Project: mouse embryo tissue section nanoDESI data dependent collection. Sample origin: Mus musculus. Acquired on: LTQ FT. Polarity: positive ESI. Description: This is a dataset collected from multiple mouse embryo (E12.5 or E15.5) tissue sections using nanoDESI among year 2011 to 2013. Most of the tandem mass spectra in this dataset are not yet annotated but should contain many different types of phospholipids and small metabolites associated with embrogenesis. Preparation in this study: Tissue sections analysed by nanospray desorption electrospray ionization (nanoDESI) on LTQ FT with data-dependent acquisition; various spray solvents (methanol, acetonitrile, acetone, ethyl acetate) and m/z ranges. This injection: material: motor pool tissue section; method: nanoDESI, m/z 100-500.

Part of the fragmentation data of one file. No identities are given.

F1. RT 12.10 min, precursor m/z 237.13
strong (>30%): 96.875 177.052 179.007 219.053
medium (5-30%): 138.918 169.072 178.050 191.125 205.154 218.152

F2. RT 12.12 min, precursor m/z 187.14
strong (>30%): 104.911 167.963
medium (5-30%): 84.059 126.972 129.011 143.004 155.043 169.008

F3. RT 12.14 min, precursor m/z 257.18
strong (>30%): 196.835 199.043 212.898 237.896 240.153
medium (5-30%): 112.974 114.970 182.058 200.132 224.164

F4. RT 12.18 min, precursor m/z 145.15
strong (>30%): 126.136 127.167 128.150
medium (5-30%): 85.096 98.083 102.000 112.086 113.135 117.094 138.947

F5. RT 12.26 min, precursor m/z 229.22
strong (>30%): 168.929 169.922
medium (5-30%): 112.853 124.955 128.156 139.128 140.085 154.996 196.998 211.009

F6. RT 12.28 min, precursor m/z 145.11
strong (>30%): 127.162 128.106
medium (5-30%): 131.080 139.136 140.090

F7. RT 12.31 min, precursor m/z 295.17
strong (>30%): 114.839 235.020 237.063 277.126
medium (5-30%): 123.043 169.080 169.990 207.078 236.060 263.058

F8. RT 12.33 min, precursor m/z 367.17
strong (>30%): 307.037 309.077 335.265 347.949 349.152
medium (5-30%): 201.969 284.867 293.029 307.993 334.212

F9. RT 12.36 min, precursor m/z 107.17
strong (>30%): 88.051 89.081
medium (5-30%): 61.042 79.049

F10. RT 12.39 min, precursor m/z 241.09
strong (>30%): 166.050 180.954 209.050 221.881 223.023
medium (5-30%): 112.948 179.984 181.932 196.883 224.029

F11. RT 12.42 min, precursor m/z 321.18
strong (>30%): 201.916 245.949 260.983 262.011 263.100 303.129
medium (5-30%): 112.883 192.108 203.951 208.043

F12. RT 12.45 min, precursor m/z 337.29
strong (>30%): 249.191 254.765 276.937 278.113 279.108 319.146
medium (5-30%): 190.995 201.982 268.828 305.213

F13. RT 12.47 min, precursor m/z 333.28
strong (>30%): 185.935 201.899 240.266
medium (5-30%): 192.002 264.889 271.888 274.028 275.049 314.170 315.232

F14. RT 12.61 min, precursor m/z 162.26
strong (>30%): 60.053 103.012
medium (5-30%): 102.044
weak (<5%): 101.008

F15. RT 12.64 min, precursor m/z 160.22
strong (>30%): 60.060 101.010
medium (5-30%): 89.078 90.066 115.999

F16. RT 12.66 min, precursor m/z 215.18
strong (>30%): 127.093 141.090 198.131
medium (5-30%): 84.052 129.161 155.010 176.116 183.130 196.090 197.025

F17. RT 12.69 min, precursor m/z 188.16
strong (>30%): 123.977 152.854 168.956 169.988 171.111
medium (5-30%): 112.867 114.987 117.022 144.079 172.114

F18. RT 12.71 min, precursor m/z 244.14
strong (>30%): 184.867 185.912
medium (5-30%): 112.878 155.166 207.953 225.150 226.205
weak (<5%): 114.971

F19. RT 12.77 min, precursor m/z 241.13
strong (>30%): 165.956 169.032 180.931 181.937 196.042 196.968 209.040 221.944 223.039
medium (5-30%): 224.109

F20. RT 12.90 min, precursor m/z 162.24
strong (>30%): 60.056 102.977
medium (5-30%): 102.055 130.030

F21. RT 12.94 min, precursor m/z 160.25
strong (>30%): 60.055 100.990
medium (5-30%): 89.053 90.069 116.003
weak (<5%): 142.174

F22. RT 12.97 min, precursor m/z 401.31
strong (>30%): 275.976 341.189 342.155 382.059 383.021 383.966 384.863
medium (5-30%): 246.050 251.077 299.149

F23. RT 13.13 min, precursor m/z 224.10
strong (>30%): 205.928
medium (5-30%): 162.933 164.910 191.147 205.046 206.906
weak (<5%): 154.120 163.938

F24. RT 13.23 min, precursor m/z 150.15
strong (>30%): 119.952
medium (5-30%): 132.031 133.031

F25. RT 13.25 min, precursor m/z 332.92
strong (>30%): 185.924 240.258
medium (5-30%): 191.025 214.143 228.089 271.910 275.062 314.163 315.104 316.038

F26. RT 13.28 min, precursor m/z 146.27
strong (>30%): 72.055 129.075
medium (5-30%): 58.060 75.053 87.058 112.114 128.039
weak (<5%): 119.104

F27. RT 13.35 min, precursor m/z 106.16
strong (>30%): 61.060 88.030 89.056

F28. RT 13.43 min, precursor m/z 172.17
strong (>30%): 153.003 153.962
medium (5-30%): 112.011 112.997 155.031
weak (<5%): 139.140

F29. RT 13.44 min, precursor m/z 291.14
strong (>30%): 158.926 170.052 230.020 231.908 271.900
medium (5-30%): 150.088 207.978 230.893 233.132 273.062

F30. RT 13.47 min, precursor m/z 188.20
strong (>30%): 104.912 152.814
medium (5-30%): 124.013 144.036 154.925 168.951 170.077 171.095 172.124
weak (<5%): 142.882
